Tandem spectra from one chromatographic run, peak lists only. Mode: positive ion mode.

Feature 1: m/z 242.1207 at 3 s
M/Z	INTENSITY
104.9993	4
127.0100	11
144.1776	7
145.1430	9
150.0545	8
153.0993	6
156.1123	9
164.1876	31
169.1710	4
170.1144	5
170.8694	10
173.8889	16
177.1237	3
182.0502	46
183.1865	25
183.9956	11
196.0971	20
200.0720	27
201.0024	32
214.1374	18
215.1272	11
223.1647	38
224.0225	100
225.2182	98
225.9352	19
240.1463	22

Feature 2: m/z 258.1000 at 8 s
M/Z	INTENSITY
98.9638	77
102.1044	4
123.0001	5
128.0576	13
141.0298	5
142.9373	4
151.1949	4
157.9177	3
167.9938	8
173.1780	6
184.1459	9
186.1184	26
193.8320	7
196.1685	8
197.9425	5
200.8704	3
202.2526	5
213.9261	7
214.9580	9
216.0876	10
216.9440	30
231.1134	4
240.0990	100
241.0848	100
243.0650	4

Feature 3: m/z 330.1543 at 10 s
M/Z	INTENSITY
99.0999	3
110.1042	3
124.1057	3
145.0807	8
161.0477	2
165.1432	12
185.9865	33
187.0108	3
188.1246	4
207.0547	100
208.1722	5
238.1605	3
240.1007	3
245.0797	4
253.1911	6
258.0703	3
259.0281	2
266.9890	5
270.0451	3
272.2544	7
302.2608	2
307.9613	3
312.1429	21
313.1187	38

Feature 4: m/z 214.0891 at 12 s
M/Z	INTENSITY
72.0756	13
92.0893	10
101.1174	5
108.1090	10
112.0357	20
119.0161	23
126.0031	6
138.8361	12
139.9626	23
155.0951	3
158.0101	39
160.1218	10
161.0648	18
168.0838	17
169.0712	26
171.1001	4
173.0266	7
178.1396	17
178.8343	16
180.0999	4
196.1636	88
197.1512	100

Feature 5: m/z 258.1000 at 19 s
M/Z	INTENSITY
81.0241	2
90.0853	5
95.1155	7
98.9740	81
123.9865	3
153.0200	8
159.1356	5
167.1011	4
178.0108	8
180.1185	4
180.9729	4
186.2163	5
195.0098	12
198.0589	17
200.2255	2
205.2344	5
211.9985	4
212.8071	5
215.1547	4
215.9408	6
216.7651	38
223.0970	8
225.8321	7
234.8405	11
239.2393	8
240.1442	32
241.0497	100

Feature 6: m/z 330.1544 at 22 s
M/Z	INTENSITY
100.0958	3
107.0579	3
124.0876	6
145.0314	6
167.1015	2
185.2321	6
186.0616	29
187.1368	6
192.9422	3
207.0649	100
228.1205	6
242.1448	6
251.3084	2
253.2362	8
254.2027	3
258.1823	10
266.2700	3
266.9168	4
272.1615	14
284.2525	9
285.3584	6
287.1733	4
295.1777	9
300.2678	5
307.7911	2
312.2863	11
313.1458	20
315.1841	3

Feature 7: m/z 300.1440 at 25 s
M/Z	INTENSITY
116.0100	8
124.0023	5
127.8787	4
140.0855	3
168.0485	8
169.7883	3
214.9865	5
223.0928	3
225.1270	15
230.2165	10
238.2074	6
240.1483	12
240.8286	21
242.1608	8
243.0636	5
243.9789	3
246.1477	7
252.0815	5
254.1350	5
255.2989	10
258.9689	7
263.0205	4
264.1109	9
270.1053	3
276.9498	8
279.3109	4
282.1081	100
283.0429	62

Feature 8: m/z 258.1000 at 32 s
M/Z	INTENSITY
95.0337	2
98.0340	4
98.9937	46
106.0995	3
140.1120	3
157.0938	7
165.0462	8
172.1734	5
176.0356	5
184.1882	7
185.9582	3
188.1965	3
194.0906	4
197.9821	7
199.0099	2
212.2190	4
213.0627	12
214.7871	3
216.1273	29
218.0774	2
222.1024	4
223.1087	14
230.1911	2
240.1329	21
241.2042	100

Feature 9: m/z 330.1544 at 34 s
M/Z	INTENSITY
127.0811	4
145.0882	6
150.0321	2
153.0701	3
163.0884	3
165.0413	5
183.0495	4
186.1209	46
187.0121	10
207.0024	100
213.0846	5
229.0237	3
230.2590	2
245.1983	4
256.3016	8
258.1581	5
258.9032	5
271.0257	11
283.2775	2
286.1772	4
289.9042	2
295.1309	3
312.1376	23
313.2478	40
320.2690	6

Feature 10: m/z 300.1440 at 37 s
M/Z	INTENSITY
127.1123	4
135.1292	5
138.0613	11
141.0562	7
168.1342	22
169.8376	8
211.1113	8
212.1014	10
214.9489	7
224.0432	5
233.2972	5
241.1295	22
259.7668	7
270.3043	13
272.2377	8
282.1662	84
282.9803	100
283.8135	6
285.1259	6

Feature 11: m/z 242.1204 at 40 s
M/Z	INTENSITY
58.0434	6
98.0734	3
99.1058	6
109.0799	8
109.9971	3
114.0212	2
140.1707	4
142.9499	3
143.9670	5
155.1552	2
181.9696	10
183.1479	5
184.1243	20
196.1266	7
197.1846	15
197.8619	5
198.9545	11
200.1214	15
200.8672	19
207.2286	3
214.1396	2
224.1396	100
225.0499	58
232.2577	4

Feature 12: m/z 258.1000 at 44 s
M/Z	INTENSITY
98.8674	74
102.0982	3
110.0599	6
122.8533	4
155.0852	3
160.1191	8
168.0997	2
183.1349	4
184.0245	3
197.0781	4
198.1114	9
199.1761	3
213.2220	9
217.0590	7
222.9528	8
223.8046	8
230.1478	9
240.0631	45
241.1181	100
256.2666	2

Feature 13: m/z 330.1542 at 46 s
M/Z	INTENSITY
73.0338	3
113.9995	3
137.0068	6
137.9987	4
175.0011	3
185.9790	38
187.0639	15
196.1683	3
198.0723	6
207.1099	100
208.9154	3
213.0137	4
238.1381	9
244.9123	10
250.9788	3
253.0716	4
255.0619	5
258.2613	4
266.7848	7
270.1531	12
271.9318	23
283.2838	6
283.9987	4
288.1441	3
299.0718	4
300.1652	3
312.0292	23
313.1836	45

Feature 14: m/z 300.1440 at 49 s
M/Z	INTENSITY
112.0370	8
114.1013	5
124.0733	3
138.8723	3
139.9666	3
141.0489	8
152.1087	8
154.0502	7
156.1193	7
167.9832	13
170.0615	15
172.8506	3
179.1622	3
179.9718	6
200.0974	4
226.1075	29
227.1860	3
242.2761	4
253.1496	8
254.1647	9
264.1719	4
265.1239	17
282.1737	74
283.0967	100

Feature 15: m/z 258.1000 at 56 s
M/Z	INTENSITY
59.9114	13
98.9696	59
123.0992	7
126.1191	5
132.8998	3
149.0210	20
172.1506	6
174.0198	3
179.1772	12
181.1573	12
184.0896	4
185.0613	3
185.9484	16
188.1595	5
193.1085	2
195.0611	5
200.2140	6
212.1166	7
213.1371	8
216.9227	22
226.1832	6
229.1799	7
238.2502	4
240.2180	42
241.1515	100
241.8057	33

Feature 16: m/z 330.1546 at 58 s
M/Z	INTENSITY
135.1508	3
137.1275	13
138.0757	4
145.0708	24
169.1032	7
174.8693	3
181.0777	3
186.1295	26
187.1540	10
207.1302	100
210.9167	5
228.1162	4
239.9656	4
244.8649	3
252.9209	5
254.1685	6
256.1114	5
258.0938	7
267.2458	5
271.2843	12
272.2149	19
288.3256	6
289.0075	3
295.0656	3
297.3208	3
299.0827	3
311.3863	5
313.2883	46

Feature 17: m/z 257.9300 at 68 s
M/Z	INTENSITY
98.9757	44
100.9416	5
118.0009	6
123.0226	9
126.9556	6
136.1131	7
139.1541	12
144.0201	13
147.1098	4
152.9320	6
155.1542	4
164.0842	5
168.0745	14
179.0900	6
186.1052	11
191.9318	6
196.1071	14
198.0413	5
200.0423	9
213.1429	22
216.1700	10
216.9115	47
219.1817	18
223.0729	5
232.0240	7
239.0987	34
240.0925	84
241.1216	100

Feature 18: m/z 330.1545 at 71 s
M/Z	INTENSITY
88.1004	2
137.1199	2
145.1338	3
174.9109	2
182.0889	3
183.2292	2
186.0593	13
187.0365	4
197.9051	5
207.0370	100
224.9695	3
243.8874	2
245.1161	3
252.0079	3
256.0643	2
258.2827	3
267.1063	12
270.3027	3
271.3354	4
272.1385	11
288.2260	3
311.2208	3
312.2916	8
313.2048	17

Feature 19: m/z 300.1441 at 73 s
M/Z	INTENSITY
77.0341	3
106.1123	12
112.1299	4
113.0706	11
114.0138	8
128.1557	5
151.0231	11
163.0468	4
164.9527	11
167.9751	9
176.2014	3
182.1232	16
194.1801	5
210.8344	9
226.1218	4
232.0461	6
239.2849	11
240.1407	10
241.1739	12
243.2928	5
254.0028	18
255.2885	6
256.3180	12
258.2350	8
272.0009	5
280.8461	13
282.2005	100
283.1972	85

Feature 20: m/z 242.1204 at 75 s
M/Z	INTENSITY
88.0079	6
93.1206	10
108.0930	3
111.0626	18
112.0157	3
128.8987	3
142.1713	7
149.0004	16
156.0937	12
157.0753	17
162.0940	20
166.9424	20
169.1044	5
171.9576	5
182.0699	36
182.9862	16
184.0925	25
185.0732	3
195.0208	7
197.2169	20
198.8787	6
200.0929	34
207.1608	49
210.0809	20
224.1592	100
225.0881	59
225.8687	3

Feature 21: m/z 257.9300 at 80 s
M/Z	INTENSITY
69.0433	2
99.0592	24
104.1412	5
126.1358	14
136.1244	3
165.1902	11
169.0450	4
180.1807	5
181.0850	10
185.0605	11
186.0162	4
189.0298	3
195.1294	4
197.1668	2
198.0953	7
199.0169	6
211.1827	10
212.9022	7
215.1847	3
216.1129	4
216.9890	20
223.0991	16
229.0114	8
239.0896	49
240.2364	100
241.1723	69
252.9750	4

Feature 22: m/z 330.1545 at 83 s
M/Z	INTENSITY
72.9883	2
124.0709	2
125.0866	3
128.8876	5
145.0522	8
164.0267	4
169.1382	8
184.1689	5
186.0521	18
206.1688	5
207.1662	100
231.9763	10
258.0092	3
268.2062	5
272.1879	17
273.1792	2
285.1765	3
295.0365	5
302.1267	4
308.0651	3
310.3647	2
312.0730	20
313.1330	20

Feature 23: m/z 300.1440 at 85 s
M/Z	INTENSITY
98.9451	2
135.1240	2
152.1254	15
152.9400	4
154.0403	3
155.9008	3
163.1874	3
166.0517	2
168.0842	11
170.9666	6
188.1555	2
212.0860	7
218.1227	2
222.0093	4
225.1386	9
239.2042	4
240.1927	9
241.0702	8
241.9177	7
247.2698	3
254.0382	5
258.3045	14
264.2962	5
265.1072	16
268.1525	11
281.1118	7
282.2130	100
282.9753	71

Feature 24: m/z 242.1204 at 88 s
M/Z	INTENSITY
113.0810	3
123.1633	3
139.0476	15
164.8941	3
179.9794	3
182.1972	49
183.2039	9
184.0565	5
195.1818	10
196.0543	9
198.9220	3
199.8539	4
201.0427	7
206.0239	3
224.0840	100
225.0735	23

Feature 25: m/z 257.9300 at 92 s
M/Z	INTENSITY
95.0391	15
100.1186	5
103.0814	8
111.0340	4
122.9305	10
138.1165	10
146.1205	12
165.1381	7
168.0877	4
169.1170	5
180.1783	9
186.0269	36
187.0696	7
197.0168	11
198.0411	22
199.2246	17
201.0996	28
214.1694	5
215.0889	12
216.1658	7
216.7862	11
223.0879	9
229.2385	11
230.2088	17
239.1613	49
240.1049	86
241.2898	100
243.2688	6

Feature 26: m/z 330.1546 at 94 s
M/Z	INTENSITY
115.0284	3
136.0004	4
144.8583	3
166.1627	3
169.0702	4
186.0592	24
187.0415	3
196.0722	3
207.1288	100
209.2259	3
219.1389	3
226.0723	3
230.1311	6
232.2110	5
249.2714	4
253.1098	3
256.1399	3
257.9815	6
267.0598	6
267.8993	4
270.0899	9
271.1624	14
272.1857	10
299.1956	3
302.2195	6
311.2080	3
312.1393	10
313.1554	19

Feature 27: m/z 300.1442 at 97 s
M/Z	INTENSITY
88.1034	9
98.0337	15
113.9345	5
123.0596	5
134.1292	5
137.0104	12
140.0768	5
156.0263	5
167.9724	10
193.1386	6
222.2054	5
225.2097	7
232.1624	3
237.1179	29
238.8983	3
240.0677	13
240.8484	12
242.1644	7
244.0550	4
255.1915	18
259.2183	9
264.2211	4
265.1682	10
282.2140	88
283.1203	100

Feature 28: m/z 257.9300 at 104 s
M/Z	INTENSITY
85.0513	7
98.9159	36
103.0086	8
121.0108	10
124.9365	8
138.1115	6
146.1192	10
153.0923	6
164.9938	11
168.1594	29
171.1483	18
181.9809	19
183.1151	14
186.1407	21
194.2252	25
197.1153	15
198.1517	11
199.2429	29
212.1999	7
213.1705	11
214.7909	19
216.8794	21
222.9514	19
229.1057	5
235.1788	8
239.3009	18
240.2053	65
241.1565	100

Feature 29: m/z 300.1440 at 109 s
M/Z	INTENSITY
100.0913	4
106.0395	7
111.0911	4
122.9084	5
164.9439	19
168.0476	18
184.8241	6
198.1256	3
202.0668	3
228.2215	5
238.9912	2
254.2372	12
258.1201	7
258.9758	9
262.9728	5
265.2207	14
272.1182	5
277.7676	4
282.1744	61
283.1522	100
288.1035	3

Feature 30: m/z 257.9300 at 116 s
M/Z	INTENSITY
98.9520	22
111.0621	9
121.8649	4
127.9183	6
135.1458	7
160.1052	6
164.1685	4
165.0491	11
171.1110	6
173.2123	4
183.1046	6
185.2175	7
186.0980	4
187.1182	4
196.8624	6
198.0993	6
200.1326	7
201.1958	8
212.2189	12
213.1849	10
215.1602	7
216.9752	25
228.1824	4
229.2047	6
235.1425	6
239.1531	16
240.1316	80
241.1766	100

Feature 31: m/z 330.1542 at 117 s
M/Z	INTENSITY
186.0467	13
187.0797	5
207.1254	100
225.2113	2
255.2147	2
258.2788	6
259.2589	4
266.9576	6
268.2047	3
270.2773	2
272.1539	8
283.2900	3
284.2955	2
288.2395	3
289.0306	2
290.0201	2
295.2213	8
312.0868	11
313.1158	18

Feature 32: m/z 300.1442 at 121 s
M/Z	INTENSITY
88.1082	7
95.0276	3
97.9856	4
114.0352	9
124.0401	9
127.1496	5
138.0907	3
142.1242	6
152.1426	6
152.9951	5
165.1181	3
168.0395	8
171.0595	8
184.9533	9
200.1333	8
212.2703	3
217.0687	3
240.2572	5
240.9119	6
242.0662	9
254.2545	10
257.9491	6
263.9956	12
264.8966	12
268.0334	9
271.9903	7
282.0329	100
283.0075	93

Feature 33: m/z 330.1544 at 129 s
M/Z	INTENSITY
145.1582	5
167.1168	4
184.1110	3
186.0001	12
187.0833	3
203.0997	4
207.0449	66
219.0018	4
221.0742	2
227.1743	2
232.0831	2
250.2730	2
253.0929	3
253.8302	5
255.0539	2
258.1718	3
268.2512	5
269.0944	3
271.1439	10
272.2933	6
277.2919	3
285.1830	7
295.2004	6
299.1718	4
300.1784	3
312.0650	24
313.1821	23
330.1511	100

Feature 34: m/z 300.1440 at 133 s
M/Z	INTENSITY
136.9194	4
154.1346	4
156.1378	6
181.0454	3
190.9610	8
200.2372	6
208.1725	6
211.2214	4
223.1660	4
226.0089	4
227.0397	4
228.0321	5
229.0144	3
238.2247	4
239.1554	9
253.2080	4
254.2513	14
255.1712	5
257.2079	7
258.1895	10
261.8701	4
265.0640	6
268.2182	16
272.1989	7
272.9459	4
282.1887	100
283.2570	86
291.8062	3

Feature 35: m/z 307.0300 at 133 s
M/Z	INTENSITY
127.0154	48
151.0156	13
181.0261	94
195.0418	7
307.0341	100

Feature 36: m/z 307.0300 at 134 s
M/Z	INTENSITY
126.9271	27
150.9166	5
180.9406	100
194.9681	12
264.0095	2
289.0703	6

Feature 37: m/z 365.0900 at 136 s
M/Z	INTENSITY
184.9924	94
189.1075	3
203.0179	100
235.2641	3
243.1902	3
244.9937	8
259.2324	3
265.2166	8
290.1855	3
291.0851	3
292.1794	5
304.3241	4
305.2075	9
307.1721	7
319.2857	6
320.7854	6
322.2899	9
323.0311	3
329.0562	8
333.0544	9
336.2671	5
337.2731	6
346.1782	11
347.2086	57
348.1392	13
356.1985	3
356.9870	3
365.0923	18

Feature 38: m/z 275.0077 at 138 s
M/Z	INTENSITY
83.0346	14
113.0195	10
120.1387	4
130.8485	3
138.9655	4
159.0627	10
162.9820	21
164.1779	6
175.0420	4
176.8207	14
182.9696	4
187.2276	5
193.0011	5
199.0024	12
203.2228	4
211.1564	6
215.1773	13
227.1282	4
229.2409	18
231.2052	5
232.0792	10
239.1086	13
240.1316	8
243.1762	15
247.2641	9
256.1212	9
257.1589	100
258.2364	43

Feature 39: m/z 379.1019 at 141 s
M/Z	INTENSITY
98.1047	3
99.0290	2
191.2024	3
195.2232	3
199.9516	3
208.2037	2
250.1313	5
269.1823	3
272.2117	5
289.3315	5
291.2806	6
294.1515	7
305.2317	2
307.2307	3
313.2764	4
319.2129	3
321.1197	100
331.3751	2
333.3224	6
335.2910	6
336.8142	17
343.2544	5
347.4269	13
350.3035	3
360.3046	2
361.2444	26
362.1718	6
370.7787	67

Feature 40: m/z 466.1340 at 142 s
M/Z	INTENSITY
114.0660	100
127.0154	17
179.0467	2
197.0572	9
227.0679	54
353.0759	8
393.0865	4

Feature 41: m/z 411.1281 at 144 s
M/Z	INTENSITY
183.9863	2
241.1734	2
278.1039	2
283.1056	8
297.7780	4
325.7068	3
327.2824	4
351.1860	3
352.3898	7
353.0300	100
368.2601	16
379.1821	4
392.1853	16
393.1508	15
394.0767	2

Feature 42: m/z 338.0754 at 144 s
M/Z	INTENSITY
97.0936	3
141.0942	4
142.0174	3
195.0584	9
209.1413	3
211.1327	4
212.1359	10
225.2870	3
226.0573	4
226.9789	9
236.1749	4
239.1605	3
240.2113	3
264.1535	2
278.1795	7
280.1793	4
291.9672	3
294.2137	4
296.3285	11
302.2329	3
303.2727	10
316.7564	3
320.1479	44
321.2099	100

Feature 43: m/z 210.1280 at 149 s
M/Z	INTENSITY
148.1059	4
149.0788	6
150.0851	24
151.0914	11
163.1170	4
164.1228	3
191.0896	28
192.0957	100
193.1018	46
210.1259	5

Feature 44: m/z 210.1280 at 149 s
M/Z	INTENSITY
191.0079	27
192.0412	100
193.0195	52

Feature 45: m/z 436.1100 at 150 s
M/Z	INTENSITY
114.0119	63
115.0398	15
116.0783	15
140.0688	2
191.1812	2
254.0895	3
321.0657	49
322.1495	30
323.1376	100
375.4614	3
376.2737	4
377.3433	2
378.2680	3
383.8983	2
390.3008	4
393.3393	4
394.0190	3
401.0206	2
403.2299	4
404.2606	3
407.4451	3
408.4328	4
417.3439	4
418.4351	13
419.3405	7
425.2704	3
427.4895	11
428.2276	16

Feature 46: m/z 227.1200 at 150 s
M/Z	INTENSITY
101.0595	2
112.0478	13
114.0659	48
127.0152	96
138.0270	10
155.0535	9
167.0535	100
167.0805	4
179.0471	2
210.1848	8

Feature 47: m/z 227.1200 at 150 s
M/Z	INTENSITY
113.9511	100
126.8690	6
167.0532	4
169.0812	4
209.0968	10
210.1197	24

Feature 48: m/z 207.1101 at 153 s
M/Z	INTENSITY
121.1120	13
123.1266	2
133.0927	23
142.9771	3
147.0752	7
157.0812	12
163.0804	4
164.1035	17
164.9620	100
166.0487	20
175.0574	50
179.1322	19
189.0262	29
190.0618	11

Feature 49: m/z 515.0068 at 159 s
M/Z	INTENSITY
104.9920	33
186.9952	100
268.9984	50

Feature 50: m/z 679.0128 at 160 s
M/Z	INTENSITY
104.9920	11
186.9952	48
268.9193	3
268.9982	100
350.9176	4

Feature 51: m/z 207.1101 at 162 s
M/Z	INTENSITY
100.9690	12
114.9524	4
116.0817	6
121.0152	44
130.9179	6
133.0731	37
139.0568	11
145.1028	23
147.1088	31
149.0039	9
164.1097	100
165.1724	85
169.0291	15
170.0172	42
175.0060	31
179.0394	23
190.1741	15
191.1723	9

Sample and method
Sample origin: Homo sapiens
Instrument: LTQ Velos ETD
Clinical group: undiagnosed disease patient or relative
Material: cerebrospinal fluid
Method: LC-MS/MS lipidomics, positive mode
Dataset: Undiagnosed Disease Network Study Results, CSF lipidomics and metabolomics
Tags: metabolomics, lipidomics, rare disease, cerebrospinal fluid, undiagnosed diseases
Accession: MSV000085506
